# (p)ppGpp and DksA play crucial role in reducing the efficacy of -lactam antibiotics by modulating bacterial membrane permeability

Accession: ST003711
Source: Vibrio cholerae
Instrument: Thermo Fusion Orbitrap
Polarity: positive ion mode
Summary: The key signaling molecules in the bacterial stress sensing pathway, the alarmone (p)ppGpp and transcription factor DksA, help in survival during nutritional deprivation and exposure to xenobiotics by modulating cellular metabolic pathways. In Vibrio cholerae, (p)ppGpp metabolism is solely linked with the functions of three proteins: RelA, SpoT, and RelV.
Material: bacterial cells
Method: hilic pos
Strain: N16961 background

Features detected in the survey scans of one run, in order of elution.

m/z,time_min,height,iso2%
468.3897,0.93,6.7e4,-
813.5034,0.93,3.5e4,-
708.5174,0.93,3.0e4,-
603.5350,0.96,6.0e4,-
706.5027,0.96,5.4e4,-
777.5389,0.96,5.1e4,-
762.5279,0.96,4.5e4,-
732.5182,0.96,2.4e4,-
495.4409,0.99,6.0e4,-
864.6994,0.99,1.9e4,-
797.4138,1.02,4.8e4,-
648.4621,1.02,1.7e4,-
624.6288,1.05,6.9e4,-
430.2099,1.05,6.1e4,-
284.2948,1.05,3.1e4,-
429.2439,1.08,7.2e4,-
809.5650,1.08,6.6e4,-
350.3262,1.08,6.6e4,-
355.2838,1.08,4.5e4,-
489.3181,1.11,7.1e4,-
291.1937,1.11,6.9e4,-
353.1962,1.11,5.3e4,-
165.0757,1.11,4.9e4,-
499.2685,1.11,4.5e4,-
325.2374,1.11,4.2e4,-
732.5463,1.14,6.8e4,-
299.1488,1.14,6.8e4,-
105.0700,1.14,6.5e4,-
147.0652,1.14,6.1e4,-
517.2794,1.14,5.9e4,-
103.0543,1.14,5.8e4,-
528.2952,1.14,5.7e4,-
571.4285,1.14,5.3e4,-
108.1841,1.14,5.2e4,-
117.0699,1.14,4.3e4,-
760.5790,1.14,4.0e4,-
115.0543,1.14,3.9e4,-
400.2124,1.14,3.8e4,-
453.0490,1.14,2.9e4,-
110.6285,1.14,2.6e4,-
108.3911,1.14,1.9e4,-
98.9843,1.14,1.4e4,-
551.1442,1.17,5.0e4,-
256.2635,1.17,4.7e4,-
459.2496,1.17,4.1e4,-
704.0081,1.17,4.0e4,-
681.4936,1.17,3.8e4,-
441.3306,1.17,3.5e4,-
429.1911,1.20,5.7e4,-
443.2775,1.20,4.2e4,-
297.1333,1.20,3.8e4,-
500.2984,1.22,7.3e4,-
447.2012,1.22,6.0e4,-
285.2424,1.22,5.2e4,-
464.2283,1.22,3.4e4,-
123.0805,1.22,3.0e4,-
336.2017,1.22,2.8e4,-
345.1310,1.25,4.7e4,-
485.1569,1.25,3.5e4,-
271.1307,1.25,1.5e4,-
625.6322,1.25,1.4e4,-
499.3380,1.28,5.9e4,-
748.5130,1.28,5.6e4,-
529.3843,1.28,4.6e4,-
756.4961,1.28,4.1e4,-
774.5275,1.28,2.8e4,-
704.5227,1.31,6.6e4,-
702.5068,1.31,6.2e4,-
697.4533,1.31,5.0e4,-
675.4398,1.31,4.9e4,-
549.4880,1.34,7.2e4,-
758.4974,1.34,6.8e4,-
678.4711,1.34,6.5e4,-
676.4914,1.34,5.7e4,-
332.2795,1.34,3.6e4,-
712.4891,1.34,3.2e4,-
702.4473,1.34,2.6e4,-
746.4974,1.34,2.4e4,-
226.1802,1.34,2.3e4,-
710.4736,1.34,2.1e4,-
807.5188,1.34,2.0e4,-
606.3695,1.37,7.4e4,-
476.2747,1.37,7.3e4,-
562.3430,1.37,7.1e4,-
344.2279,1.37,6.9e4,-
540.3301,1.37,6.7e4,-
468.2719,1.37,6.5e4,-
716.4356,1.37,6.4e4,-
315.1340,1.37,6.1e4,-
564.3590,1.37,6.1e4,-
344.2543,1.37,5.7e4,-
262.2377,1.37,5.6e4,-
384.2877,1.37,5.6e4,-
242.2842,1.37,5.3e4,-
842.4946,1.37,5.3e4,-
258.2793,1.37,5.2e4,-
694.9237,1.37,5.2e4,-
680.4859,1.37,4.2e4,-
560.3278,1.37,3.8e4,-
604.3537,1.37,3.8e4,-
